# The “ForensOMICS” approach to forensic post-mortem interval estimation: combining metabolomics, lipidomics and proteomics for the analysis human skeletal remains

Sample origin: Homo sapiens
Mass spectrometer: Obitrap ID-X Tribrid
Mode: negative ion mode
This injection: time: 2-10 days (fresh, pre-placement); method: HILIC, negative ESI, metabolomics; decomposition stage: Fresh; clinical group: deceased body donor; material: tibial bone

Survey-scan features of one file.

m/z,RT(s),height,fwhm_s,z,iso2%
526.323,109,4.2e4,5,-,-
757.527,109,4.1e4,8,-,-
401.121,109,4.0e4,4,-,-
393.212,109,3.9e4,5,-,-
463.115,110,1.3e5,5,-,-
724.870,110,1.1e5,7,-,-
719.090,110,9.8e4,6,-,-
419.205,110,9.1e4,6,-,-
395.228,110,8.0e4,8,-,-
449.212,110,6.5e4,5,-,-
537.341,110,5.5e4,9,-,-
390.890,110,4.7e4,8,-,-
394.890,110,4.0e4,4,-,-
525.341,110,3.9e4,36,-,-
513.017,110,2.0e5,6,1,-
656.882,110,1.9e5,7,-,-
447.196,110,1.3e5,6,1,-
447.258,110,1.1e5,9,-,-
514.891,110,9.3e4,5,-,-
808.830,110,7.3e4,7,-,-
735.064,110,6.6e4,5,-,-
472.312,110,6.6e4,7,-,-
361.198,110,6.4e4,12,-,-
582.878,110,6.3e4,6,-,-
371.228,110,5.6e4,8,-,-
603.372,110,5.3e4,6,-,-
411.258,110,5.1e4,9,-,-
535.364,110,5.1e4,7,-,-
598.852,110,5.1e4,4,-,-
871.038,110,5.0e4,5,-,-
792.857,110,4.9e4,5,-,-
374.905,110,4.8e4,8,-,-
824.805,110,4.6e4,6,-,-
381.112,110,4.6e4,5,-,-
402.906,110,4.3e4,3,-,-
503.306,110,4.1e4,5,-,-
441.124,110,3.7e4,5,-,-
672.856,111,1.7e5,7,-,-
395.128,111,1.6e5,5,1,-
431.201,111,1.3e5,8,1,-
552.856,111,1.2e5,6,-,-
620.843,111,1.2e5,6,-,-
383.240,111,1.2e5,6,-,-
484.869,111,1.2e5,5,-,-
740.844,111,1.2e5,6,-,-
440.996,111,1.1e5,8,-,-
688.830,111,1.0e5,6,-,-
387.259,111,9.8e4,6,-,-
599.090,111,8.6e4,6,-,-
515.183,111,8.4e4,8,-,-
516.132,111,8.2e4,5,-,-
416.881,111,7.3e4,5,-,-
455.285,111,6.9e4,7,-,-
567.175,111,6.8e4,5,-,-
510.290,111,5.9e4,6,-,-
438.219,111,5.3e4,9,-,-
397.280,111,5.3e4,5,-,-
381.150,111,5.1e4,6,-,-
421.185,111,5.1e4,8,-,-
358.992,111,5.1e4,11,-,-
470.297,111,5.1e4,7,-,-
583.171,111,4.7e4,7,-,-
636.817,111,4.6e4,4,-,-
425.275,111,4.6e4,5,-,-
379.187,111,4.4e4,12,-,-
462.878,111,4.3e4,5,-,-
429.185,111,4.1e4,4,-,-
892.791,111,3.9e4,5,-,-
378.916,111,1.2e5,8,-,-
380.212,111,7.7e4,8,-,-
374.044,111,7.5e4,8,-,-
756.818,111,7.3e4,8,-,-
403.210,111,5.7e4,9,-,-
498.291,111,5.4e4,8,-,-
499.188,111,5.0e4,11,-,-
441.268,111,4.5e4,5,-,-
431.030,111,4.4e4,6,-,-
530.865,111,4.3e4,8,-,-
413.157,111,4.2e4,4,-,-
581.366,111,4.1e4,6,-,-
803.052,112,4.6e4,7,-,-
375.040,112,4.0e4,8,-,-
353.198,113,1.9e5,8,-,-
395.166,113,4.5e4,9,-,-
413.275,113,3.6e4,7,-,-
397.224,113,1.7e5,10,1,-
487.001,113,8.0e4,8,-,-
637.358,113,5.7e4,6,-,-
441.250,114,1.5e5,5,-,-
477.131,114,9.5e4,6,-,-
429.247,114,8.8e4,9,-,-
491.322,114,6.8e4,5,1,-
749.080,114,6.3e4,5,-,-
361.165,114,5.9e4,8,-,-
415.291,114,5.3e4,7,-,-
375.201,114,3.7e4,9,-,-
597.132,114,1.3e5,8,1,-
665.119,114,9.8e4,8,1,-
485.277,114,8.7e4,5,-,-
613.105,114,8.0e4,8,-,-
511.078,114,6.9e4,6,-,-
733.106,114,6.9e4,8,-,-
681.092,114,6.7e4,8,1,-
423.007,114,5.1e4,8,-,-
729.495,114,4.6e4,6,-,-
657.456,115,1.9e5,5,1,10
409.144,115,1.5e5,7,1,-
651.373,115,1.0e5,5,1,-
545.118,115,1.0e5,7,1,-
673.355,115,8.1e4,4,1,-
771.542,115,7.8e4,5,1,-
449.060,115,7.6e4,6,-,-
359.186,115,6.2e4,7,1,-
625.484,115,5.8e4,8,1,-
527.268,115,4.4e4,7,-,-
817.067,115,4.3e4,6,-,-
512.078,115,3.8e4,4,-,-
791.264,115,3.6e4,3,-,-
380.044,115,6.2e4,7,-,-
375.023,115,5.5e4,9,-,-
593.350,115,5.1e4,6,-,-
382.041,115,4.0e4,5,-,-
403.193,115,3.8e4,7,-,-
445.294,116,8.4e4,9,-,-
387.214,116,5.4e4,14,-,-
389.216,116,5.0e4,8,-,-
370.221,116,4.3e4,11,-,-
387.200,116,3.9e4,14,-,-
433.010,117,6.7e4,11,-,-
677.409,117,6.3e4,6,1,-
624.319,117,5.2e4,6,-,-
405.247,117,4.8e4,8,-,-
355.174,117,4.5e4,18,-,-
589.446,117,4.3e4,7,-,-
353.214,117,1.5e5,13,-,-
389.075,117,7.2e4,4,-,-
510.233,117,6.3e4,5,-,-
643.400,117,4.6e4,5,-,-
687.371,117,4.5e4,3,-,-
357.012,117,4.5e4,12,-,-
435.080,117,4.3e4,5,-,-
359.206,118,8.6e4,7,-,-
389.253,118,6.2e4,8,-,-
591.460,118,5.7e4,10,-,-
476.176,118,5.5e4,7,-,-
387.285,118,1.6e5,6,1,-
507.029,118,7.5e4,13,-,-
553.329,118,7.1e4,5,-,-
593.476,118,6.7e4,13,1,-
665.389,118,6.4e4,5,-,-
429.299,118,5.3e4,11,-,-
497.026,118,5.2e4,9,1,45
609.471,118,5.1e4,11,-,-
368.233,118,5.0e4,6,-,-
435.294,118,4.9e4,7,-,-
638.334,118,4.9e4,6,-,-
421.028,118,4.7e4,8,-,-
671.472,119,1.6e5,7,1,-
637.488,119,5.9e4,9,-,-
491.147,119,5.4e4,5,-,-
559.134,119,5.3e4,6,-,-
645.510,119,4.1e4,14,-,-
439.352,120,2.0e5,6,1,-
543.160,120,1.3e5,6,1,-
785.558,120,6.4e4,6,-,-
456.342,120,5.3e4,6,-,-
679.134,120,4.9e4,6,-,-
381.203,120,4.2e4,14,-,-
679.405,120,4.2e4,5,-,-
367.229,120,2.3e5,8,-,-
365.216,120,2.2e5,6,1,-
475.173,120,2.2e5,6,-,-
611.147,120,9.2e4,7,1,-
405.226,120,9.2e4,7,-,-
416.271,120,8.6e4,7,-,-
522.081,120,7.3e4,7,-,-
423.159,120,6.8e4,7,-,-
373.201,120,6.5e4,9,-,-
366.233,120,5.7e4,16,-,-
554.332,120,5.7e4,12,-,-
524.249,120,5.5e4,6,-,-
523.079,120,4.9e4,7,-,-
452.276,120,4.8e4,5,-,-
627.121,120,4.4e4,5,-,-
434.220,120,4.1e4,13,-,-
413.252,121,1.0e5,8,1,-
447.216,121,4.0e4,6,-,-
585.096,121,1.2e5,6,1,50
417.209,121,1.0e5,6,1,-
355.284,121,5.6e4,15,-,-
361.222,121,3.8e4,11,-,-
381.245,122,1.9e5,6,-,-
521.081,122,1.3e5,7,-,-
433.216,122,1.1e5,15,-,-
741.476,122,1.0e5,18,-,-
509.099,122,7.3e4,5,1,-
445.083,122,6.4e4,6,-,-
749.482,122,5.4e4,10,1,-
786.561,122,4.4e4,7,-,-
388.251,122,4.4e4,6,-,-
